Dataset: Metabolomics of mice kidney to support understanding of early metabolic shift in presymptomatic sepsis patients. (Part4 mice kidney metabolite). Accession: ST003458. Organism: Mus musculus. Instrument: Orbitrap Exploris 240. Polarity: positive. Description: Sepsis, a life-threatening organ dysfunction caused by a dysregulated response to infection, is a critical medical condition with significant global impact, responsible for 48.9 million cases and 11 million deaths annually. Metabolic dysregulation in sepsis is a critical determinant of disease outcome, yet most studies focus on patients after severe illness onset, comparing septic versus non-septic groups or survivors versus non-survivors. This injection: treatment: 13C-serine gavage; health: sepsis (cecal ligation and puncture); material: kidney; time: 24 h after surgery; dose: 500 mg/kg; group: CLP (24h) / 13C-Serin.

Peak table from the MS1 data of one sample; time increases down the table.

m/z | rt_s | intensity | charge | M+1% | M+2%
160.097 | 75 | 5.7e5 | - | - | -
234.108 | 75 | 5.3e5 | - | - | -
335.193 | 76 | 1.3e6 | - | - | -
141.999 | 76 | 6.0e5 | - | - | -
90.091 | 76 | 4.9e5 | - | - | -
207.207 | 77 | 2.1e6 | - | - | -
203.053 | 77 | 6.5e5 | - | - | -
310.113 | 77 | 6.2e5 | - | - | -
292.103 | 77 | 4.4e5 | - | - | -
235.165 | 78 | 3.4e6 | 1 | 14 | -
159.076 | 78 | 5.7e5 | - | - | -
176.103 | 78 | 4.5e5 | - | - | -
168.087 | 80 | 2.7e6 | 1 | 6 | -
244.079 | 80 | 1.4e6 | 1 | 17 | -
260.053 | 80 | 1.0e6 | - | - | -
194.102 | 80 | 6.2e5 | - | - | -
250.985 | 80 | 4.3e5 | - | - | -
150.076 | 80 | 9.8e5 | - | - | -
166.053 | 80 | 9.3e5 | - | - | -
133.050 | 80 | 6.3e5 | - | - | -
86.096 | 80 | 5.8e5 | - | - | -
176.092 | 80 | 5.3e5 | - | - | -
139.015 | 80 | 4.7e5 | - | - | -
315.168 | 80 | 4.6e5 | - | - | -
204.087 | 81 | 2.5e6 | 1 | 11 | -
209.019 | 81 | 2.0e6 | - | - | -
613.015 | 81 | 1.8e6 | - | - | -
218.113 | 81 | 1.6e6 | 1 | 10 | -
373.066 | 81 | 1.5e6 | - | - | -
177.087 | 81 | 1.4e6 | - | - | -
186.076 | 81 | 9.5e5 | - | - | -
147.076 | 81 | 8.0e5 | - | - | -
222.097 | 81 | 7.0e5 | - | - | -
426.985 | 81 | 5.1e5 | - | - | -
224.993 | 81 | 5.0e5 | - | - | -
286.961 | 81 | 4.6e5 | - | - | -
235.092 | 81 | 4.3e5 | - | - | -
175.071 | 82 | 1.6e6 | - | - | -
130.086 | 82 | 1.4e6 | - | - | -
262.140 | 82 | 1.1e6 | - | - | -
319.161 | 82 | 8.1e5 | - | - | -
69.033 | 82 | 7.4e5 | - | - | -
90.055 | 82 | 4.9e5 | - | - | -
319.198 | 82 | 4.6e5 | - | - | -
170.092 | 82 | 1.3e6 | - | - | -
303.178 | 82 | 1.2e6 | - | - | -
159.051 | 82 | 9.3e5 | - | - | -
116.045 | 82 | 7.3e5 | - | - | -
276.167 | 82 | 7.1e5 | - | - | -
291.130 | 83 | 1.5e6 | - | - | -
117.959 | 83 | 1.3e6 | - | - | -
69.137 | 84 | 1.3e6 | - | - | -
172.166 | 84 | 1.0e6 | - | - | -
111.148 | 84 | 6.3e5 | - | - | -
203.086 | 84 | 6.3e5 | - | - | -
202.078 | 84 | 2.2e6 | - | - | -
102.091 | 84 | 1.8e6 | - | - | -
332.274 | 84 | 1.6e6 | - | - | -
323.218 | 84 | 9.3e5 | - | - | -
163.110 | 84 | 8.9e5 | - | - | -
85.028 | 84 | 8.8e5 | - | - | -
69.045 | 84 | 7.8e5 | - | - | -
191.102 | 84 | 5.4e5 | - | - | -
114.091 | 85 | 9.0e5 | - | - | -
248.124 | 85 | 4.4e5 | - | - | -
173.042 | 86 | 1.5e6 | - | - | -
235.092 | 86 | 6.0e5 | - | - | -
247.042 | 86 | 5.6e5 | - | - | -
304.162 | 88 | 1.9e6 | 1 | 13 | -
117.959 | 88 | 1.2e6 | - | - | -
244.079 | 88 | 1.1e6 | - | - | -
222.097 | 88 | 1.1e6 | - | - | -
337.161 | 88 | 2.2e6 | 1 | 19 | 5
514.172 | 88 | 1.8e6 | 1 | 27 | -
204.087 | 88 | 1.7e6 | 1 | 10 | 2
215.995 | 88 | 1.4e6 | - | - | -
162.076 | 88 | 1.0e6 | - | - | -
285.053 | 88 | 1.0e6 | - | - | -
161.092 | 88 | 9.9e5 | - | - | -
399.108 | 88 | 9.5e5 | - | - | -
186.076 | 88 | 7.4e5 | 1 | 13 | -
231.134 | 88 | 6.3e5 | - | - | -
138.052 | 88 | 6.3e5 | - | - | -
144.065 | 88 | 5.3e5 | - | - | -
175.071 | 89 | 1.0e6 | 1 | 6 | -
236.113 | 90 | 2.5e6 | - | - | -
173.042 | 90 | 1.8e6 | - | - | -
189.135 | 90 | 1.7e6 | - | - | -
138.055 | 90 | 1.3e6 | - | - | -
168.087 | 90 | 1.0e6 | - | - | -
150.076 | 90 | 5.9e5 | - | - | -
115.087 | 90 | 5.1e5 | - | - | -
176.128 | 91 | 2.1e6 | - | - | -
89.964 | 91 | 4.9e5 | - | - | -
133.074 | 92 | 9.6e5 | - | - | -
273.119 | 92 | 5.7e5 | - | - | -
227.125 | 93 | 3.0e6 | - | - | -
115.063 | 93 | 8.7e5 | - | - | -
289.047 | 93 | 8.3e5 | - | - | -
218.150 | 93 | 5.7e5 | - | - | -
